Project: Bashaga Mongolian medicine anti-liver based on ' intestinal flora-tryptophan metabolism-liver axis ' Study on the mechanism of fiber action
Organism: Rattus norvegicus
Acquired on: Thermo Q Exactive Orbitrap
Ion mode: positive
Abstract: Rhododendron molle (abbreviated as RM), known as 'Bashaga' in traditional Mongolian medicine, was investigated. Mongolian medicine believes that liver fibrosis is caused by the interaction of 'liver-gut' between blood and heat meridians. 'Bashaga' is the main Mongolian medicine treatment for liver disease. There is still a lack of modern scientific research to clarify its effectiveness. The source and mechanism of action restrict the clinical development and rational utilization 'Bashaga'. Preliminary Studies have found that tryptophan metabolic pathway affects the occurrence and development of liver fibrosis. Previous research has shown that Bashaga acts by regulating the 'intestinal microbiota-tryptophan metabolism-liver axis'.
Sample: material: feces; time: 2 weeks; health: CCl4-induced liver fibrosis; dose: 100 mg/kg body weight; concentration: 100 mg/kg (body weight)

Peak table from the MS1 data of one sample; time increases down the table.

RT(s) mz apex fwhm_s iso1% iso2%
644 655.4494 1.2e6 15 59 -
644 138.9953 1.1e6 62 - -
644 191.1065 8.1e5 9 - -
644 132.0352 7.4e5 17 - -
644 457.3302 6.2e5 21 - -
644 497.3235 5.7e5 21 - -
644 657.9272 5.5e5 24 - -
644 352.1776 5.2e5 11 - -
644 677.4618 4.6e5 32 - -
644 172.9564 3.5e5 71 - -
644 282.9102 3.3e5 50 - -
644 121.0650 2.8e5 24 - -
644 181.9882 2.7e5 21 - -
644 702.4571 2.2e5 15 - -
644 384.2378 2.1e5 11 - -
647 573.3335 2.1e6 6 - -
647 463.2816 1.9e6 9 - -
647 311.2577 1.7e6 17 - -
647 313.2734 1.5e6 11 - -
647 613.9005 1.3e6 17 57 -
647 378.3340 9.9e5 11 37 -
647 196.0169 9.3e5 54 - -
647 179.9855 8.7e5 49 - -
647 635.9137 8.2e5 11 91 -
647 152.9949 7.9e5 41 - -
647 128.9508 6.8e5 51 - -
647 570.8778 6.8e5 21 72 -
647 153.0109 5.7e5 56 - -
647 415.3201 5.6e5 15 - -
647 111.9847 4.5e5 54 - -
647 498.3269 4.4e5 11 - -
647 182.0178 4.1e5 51 - -
647 594.3654 3.6e5 24 - -
647 508.3480 3.2e5 13 - -
647 529.3409 3.2e5 24 - -
647 530.3613 2.6e5 15 - -
647 543.2910 2.0e5 90 - -
649 591.8881 2.1e6 21 76 -
649 333.2397 1.4e6 19 - -
649 306.2789 1.3e6 13 - -
649 163.9905 1.2e6 64 - -
649 361.1668 9.7e5 9 - -
649 359.1667 6.8e5 13 - -
649 469.2927 4.4e5 30 - -
649 510.8254 2.7e5 11 - -
651 405.3511 1.7e6 9 - -
651 391.3203 1.2e6 9 - -
651 217.1951 1.1e6 9 - -
651 476.2889 8.9e5 9 - -
651 141.9586 8.5e5 56 - -
651 130.1539 7.4e5 49 - -
651 354.3000 7.4e5 15 - -
651 536.8713 6.3e5 23 84 -
651 365.3201 5.5e5 9 - -
651 175.1482 5.0e5 21 - -
651 475.2855 3.8e5 28 - -
651 580.8968 3.7e5 15 - -
651 161.1325 3.1e5 17 - -
651 488.8122 2.9e5 19 - -
651 326.1960 2.8e5 30 - -
651 287.2367 2.6e5 11 - -
651 489.2304 2.4e5 15 - -
653 411.3256 9.9e5 11 - -
653 394.3313 8.0e5 8 - -
653 433.3301 7.0e5 8 - -
653 558.8842 4.4e5 13 - -
653 471.3328 4.2e5 13 - -
653 915.5641 3.1e5 13 - -
653 479.2367 2.1e5 26 - -
655 473.3623 9.9e5 6 - -
655 866.5817 9.3e5 13 68 -
655 550.3395 7.4e5 28 72 -
655 485.3234 5.7e5 15 - -
655 910.6079 5.0e5 26 45 -
655 572.3521 4.9e5 23 51 -
655 481.2928 4.3e5 17 - -
655 111.0668 3.1e5 75 - -
655 403.2459 2.7e5 24 - -
657 822.5558 1.9e6 15 55 -
657 514.8583 1.3e6 11 64 -
657 783.4851 1.0e6 19 36 -
657 827.5113 7.7e5 13 42 -
657 528.8285 7.1e5 21 - -
657 473.3093 6.5e5 24 - -
657 371.2402 6.2e5 19 - -
657 871.5373 5.7e5 19 - -
657 381.3147 4.1e5 15 - -
657 221.0119 2.9e5 54 - -
657 465.1648 2.7e5 43 - -
657 147.1168 2.5e5 17 - -
657 517.3346 2.4e5 26 - -
659 984.6820 2.2e6 21 53 14
659 455.3156 1.9e6 6 - -
659 695.4330 1.7e6 15 40 -
659 471.3458 1.6e6 8 - -
659 439.3187 1.2e6 13 - -
659 739.4591 1.2e6 19 41 -
659 492.8449 1.1e6 21 65 -
659 122.0966 1.1e6 203 - -
659 639.5163 1.1e6 19 39 -
659 989.6375 8.4e5 15 50 -
659 537.3944 8.2e5 24 31 -
659 513.3377 7.8e5 17 - -
659 205.1223 5.5e5 13 - -
659 587.4245 5.5e5 11 - -
659 506.8152 5.2e5 32 - -
659 573.4510 4.2e5 26 - -
659 507.2313 3.7e5 47 - -
659 629.4380 3.7e5 19 - -
659 495.3234 3.6e5 21 - -
659 661.4639 3.4e5 67 - -
659 475.3026 3.0e5 15 - -
659 573.4117 2.8e5 15 - -
662 423.3255 2.1e6 15 - -
662 189.1638 1.6e6 9 - -
662 945.6113 1.4e6 19 53 -
662 217.1951 1.4e6 11 - -
662 607.3810 1.3e6 19 34 -
662 424.3313 1.3e6 13 - -
662 651.4068 1.3e6 15 36 -
662 357.2998 1.2e6 6 - -
662 339.2891 1.2e6 6 - -
662 558.4007 9.6e5 15 48 -
662 629.4751 8.3e5 17 40 -
662 263.2368 7.8e5 6 - -
662 563.3553 7.0e5 19 32 -
662 203.1795 6.2e5 11 - -
662 616.4621 4.7e5 21 - -
664 527.3547 1.6e6 9 - -
664 535.3026 1.5e6 9 - -
664 165.0911 8.8e5 32 - -
664 193.1588 5.3e5 9 - -
664 519.3292 4.4e5 13 - -
664 664.4262 2.4e5 19 - -
664 224.0115 2.0e5 26 - -
666 901.5846 2.0e6 24 50 19
666 454.3050 1.9e6 9 - -
666 543.3978 1.3e6 9 - -
666 123.1170 3.6e5 21 - -
666 445.2771 3.1e5 36 - -
666 495.3074 2.3e5 32 - -
668 521.3846 2.1e6 9 60 -
668 484.3003 1.3e6 28 47 -
668 356.3155 1.2e6 11 - -
668 354.3727 1.1e6 11 - -
668 470.8315 1.1e6 32 - -
668 462.2873 8.7e5 15 49 -
668 383.3304 5.5e5 26 - -
668 228.2324 4.4e5 15 - -
668 270.3002 2.2e5 30 - -
670 769.5061 1.6e6 19 45 -
670 459.8094 1.3e6 34 57 -
670 397.3827 1.1e6 56 28 -
670 506.3138 1.1e6 24 - -
670 319.2628 1.1e6 15 - -
670 407.3153 8.7e5 9 - -
670 469.3442 6.0e5 13 - -
670 441.2611 2.7e5 24 - -
670 570.4208 2.5e5 9 - -
672 479.8355 1.7e6 6 - -
672 200.2276 1.6e6 64 - -
672 725.4796 1.1e6 19 53 -
672 383.3129 6.6e5 15 - -
672 363.2889 5.0e5 9 - -
674 461.3621 1.8e6 6 45 -
674 484.3521 1.7e6 9 - -
674 485.3575 9.3e5 13 - -
674 149.1325 6.6e5 17 - -
674 121.1014 2.4e5 22 - -
677 457.8226 1.6e6 11 66 -
677 892.6554 1.4e6 9 46 -
677 681.4533 1.2e6 15 35 -
677 469.3653 1.2e6 6 - -
677 445.3677 7.7e5 22 - -
677 637.4273 7.6e5 11 29 -
677 177.1637 6.0e5 15 - -
677 163.1480 5.9e5 17 - -
677 446.8321 5.9e5 9 - -
677 483.3084 4.5e5 9 - -
677 483.3450 4.2e5 34 - -
677 414.3035 3.3e5 11 - -
677 811.5863 3.1e5 15 - -
677 205.1950 2.7e5 13 - -
677 556.3110 2.6e5 32 - -
679 435.8097 2.0e6 9 36 -
679 421.3096 1.5e6 6 - -
679 399.3254 9.9e5 24 33 -
679 527.3549 9.2e5 9 - -
679 575.4668 8.5e5 19 35 -
679 570.5448 7.3e5 24 54 -
679 438.2872 6.5e5 6 - -
679 112.5199 5.9e5 9 - -
679 593.4015 5.6e5 11 - -
679 331.2631 5.5e5 15 - -
681 136.0216 2.0e6 107 - -
681 425.3776 2.0e6 15 36 -
681 588.4467 1.9e6 19 33 -
681 282.2790 1.8e6 11 - -
681 544.4206 1.3e6 11 27 -
681 443.3884 1.2e6 13 - -
681 415.3568 1.1e6 17 - -
681 307.2630 8.5e5 9 - -
681 549.3760 8.0e5 19 - -
681 447.3833 4.5e5 15 - -
681 584.4215 4.4e5 17 - -
681 409.3827 4.4e5 13 - -
681 644.4207 3.7e5 120 - -
681 441.3316 3.3e5 17 - -
681 471.3450 2.7e5 9 - -
681 557.4438 2.3e5 24 - -
681 190.0501 1.9e5 17 - -
683 765.5285 1.1e6 9 - -
683 384.3831 6.4e5 13 - -
683 500.3943 4.3e5 24 - -
683 592.5268 3.5e5 28 - -
683 182.0223 2.5e5 34 - -
683 188.9786 2.0e5 32 - -
683 206.0034 1.6e5 22 - -
683 412.3419 1.6e5 15 - -
685 401.3412 1.0e6 11 - -
685 570.4208 2.4e5 49 - -
685 587.3826 2.1e5 24 - -
687 273.2574 2.2e6 9 - -
687 281.2472 1.5e6 9 - -
687 721.5029 1.4e6 9 - -
687 263.2369 1.1e6 9 - -
687 296.2946 1.1e6 9 - -
687 465.3699 7.1e5 15 - -
687 460.4145 6.7e5 11 46 -
687 330.2998 4.4e5 9 - -
687 417.2973 2.3e5 19 - -
687 270.3305 2.2e5 19 - -
690 370.3312 1.9e6 13 - -
690 677.4771 1.2e6 9 - -
690 457.3652 8.2e5 9 - -
690 382.3312 7.6e5 13 - -
690 395.3304 5.8e5 11 - -
690 112.5199 4.3e5 11 - -
690 382.2431 3.4e5 49 - -
690 341.2669 2.5e5 15 - -
690 716.4411 1.9e5 36 - -
692 476.4096 1.3e6 9 - -
692 633.4536 1.2e6 9 - -
692 395.3671 7.2e5 15 - -
692 383.3668 4.1e5 17 - -
692 558.3837 2.2e5 26 - -
692 417.2086 2.1e5 24 - -
692 200.2164 1.6e5 15 - -
694 589.4261 1.8e6 13 31 -
694 412.3206 1.7e6 6 - -
694 688.5498 6.2e5 13 48 -
694 661.4062 5.6e5 15 - -
694 461.3250 4.8e5 17 - -
694 504.4409 3.6e5 15 - -
694 114.0169 3.0e5 11 - -
694 475.3412 2.7e5 19 - -
694 187.1265 2.2e5 45 - -
694 130.1671 1.9e5 24 - -
696 371.1010 1.6e6 8 - -
696 445.3309 1.5e6 8 - -
696 545.4018 1.2e6 11 - -
696 554.1753 1.2e6 8 - -
696 429.3360 6.5e5 17 - -
696 427.3200 3.8e5 17 - -
696 200.3125 2.0e5 26 - -
696 603.3636 1.7e5 9 - -
698 496.4207 2.1e6 11 29 -
698 452.3945 1.5e6 8 - -
698 457.3496 1.0e6 11 - -
698 413.3239 9.9e5 13 - -
698 501.3759 9.3e5 8 - -
698 599.4640 8.9e5 11 - -
698 130.1539 7.7e5 56 - -
698 408.3682 7.6e5 9 - -
698 391.3415 5.7e5 6 - -
698 485.3235 5.3e5 9 - -
698 693.5054 4.1e5 9 - -
698 112.5197 3.9e5 15 - -
698 497.3235 3.2e5 19 - -
698 417.3359 3.2e5 8 - -
698 345.2040 2.5e5 24 - -
698 311.1850 2.4e5 26 - -
698 228.1959 2.3e5 17 - -
698 443.1825 2.2e5 34 - -
698 200.2073 2.2e5 64 - -
700 177.1637 2.0e6 9 - -
700 193.1587 1.6e6 9 - -
700 203.1793 1.6e6 9 - -
700 421.3307 1.5e6 6 - -
700 645.4687 1.5e6 15 44 -
700 629.4164 1.5e6 19 43 -
700 315.2680 1.2e6 9 - -
700 175.1482 1.2e6 9 - -
700 257.2261 1.1e6 9 - -
700 369.2972 1.0e6 9 - -
700 233.1898 1.0e6 9 - -
700 191.1793 1.0e6 9 - -
700 229.1948 1.0e6 9 - -
700 215.1792 8.6e5 9 - -
700 231.2107 7.1e5 9 - -
700 133.1012 6.9e5 9 - -
700 205.1950 6.9e5 9 - -
700 219.1741 6.8e5 11 - -
700 163.1481 6.4e5 9 - -
700 109.1015 6.4e5 11 - -
700 347.3154 5.7e5 9 - -
700 161.1325 5.6e5 9 - -
700 147.1169 4.1e5 13 - -
700 445.2769 4.0e5 28 - -
700 485.2491 3.4e5 41 - -
700 644.4571 3.4e5 36 - -
700 159.1168 3.3e5 9 - -
700 611.4272 3.2e5 15 - -
700 121.1013 3.1e5 19 - -
700 247.1665 3.1e5 84 - -
700 301.2524 3.0e5 13 - -
700 513.3549 2.7e5 9 - -
700 631.4531 2.6e5 13 - -
700 399.2126 2.4e5 13 - -
700 360.8567 2.0e5 45 - -
702 613.4433 1.5e6 28 54 -
702 165.0910 1.1e6 32 - -
702 430.3311 1.1e6 8 - -
702 431.3515 8.2e5 8 - -
702 616.4623 7.4e5 11 - -
702 371.2402 6.5e5 13 - -
702 629.4735 5.4e5 15 63 -
702 643.4535 4.2e5 28 - -
702 513.3371 3.0e5 17 - -
702 641.4373 2.7e5 21 - -
702 200.2554 2.6e5 47 - -
702 584.4207 2.4e5 17 - -
702 671.4849 2.1e5 13 - -
702 200.3132 2.0e5 45 - -
702 125.0904 1.9e5 34 - -
702 779.3653 1.6e5 17 - -
702 617.2773 1.6e5 43 - -
704 395.2198 6.7e5 9 - -
704 295.2265 1.7e5 21 - -
707 647.4845 1.0e6 9 46 -
707 270.2788 4.5e5 6 - -
709 396.3469 1.8e6 15 - -
709 354.3363 7.6e5 9 - -
709 529.3410 3.4e5 67 - -
709 661.4641 3.0e5 23 - -
709 270.3303 2.0e5 26 - -
709 572.3634 1.5e5 43 - -
711 384.3468 1.1e6 15 - -
711 310.3101 4.7e5 13 - -
711 411.3255 3.3e5 28 - -
711 441.3313 2.2e5 17 - -
713 425.3775 7.4e5 17 35 -
713 419.3515 6.7e5 9 - -
713 511.3032 5.0e5 9 - -
713 401.3410 3.2e5 21 - -
713 625.4430 2.2e5 32 - -
713 717.3955 1.9e5 26 - -
713 422.2738 1.6e5 17 - -
715 452.3620 1.9e6 9 16 -
715 453.3336 1.7e6 11 34 -
715 219.1742 1.7e6 9 - -
715 391.3354 1.5e6 6 - -
715 259.2055 1.1e6 6 - -
715 313.2522 1.1e6 8 - -
715 591.4594 9.6e5 9 - -
715 469.3288 9.2e5 11 30 -
715 177.1637 8.4e5 11 - -
715 380.2089 8.3e5 17 - -
715 175.1483 7.0e5 13 - -
715 584.3575 6.3e5 8 - -
715 646.4150 5.9e5 15 - -
715 639.5160 4.1e5 17 - -
715 573.4117 4.1e5 30 - -
715 205.1587 3.7e5 9 - -
715 437.3027 3.3e5 13 - -
715 473.3081 3.3e5 30 - -
715 597.4485 3.2e5 21 - -
715 599.4109 3.1e5 19 - -
715 628.4617 3.1e5 24 - -
715 433.3300 2.8e5 17 - -
715 565.2727 2.6e5 28 - -
715 200.2141 2.3e5 15 - -
715 626.4822 1.8e5 19 - -
717 439.3570 1.0e6 11 45 -
717 397.3472 8.2e5 21 - -
717 429.3357 7.5e5 6 - -
717 112.5199 3.7e5 17 - -
717 455.3131 2.5e5 15 - -
717 573.4503 2.4e5 24 - -
717 197.0810 1.9e5 15 - -
717 173.0855 1.9e5 45 - -
717 625.5032 1.9e5 17 - -
719 443.3517 1.7e6 11 32 -
719 589.4253 9.8e5 13 38 -
719 413.3776 8.9e5 6 - -
719 383.3305 4.9e5 17 - -
719 397.3097 2.7e5 15 - -
719 553.3884 2.5e5 15 - -
719 303.2722 2.4e5 19 - -
719 721.3237 2.3e5 24 - -
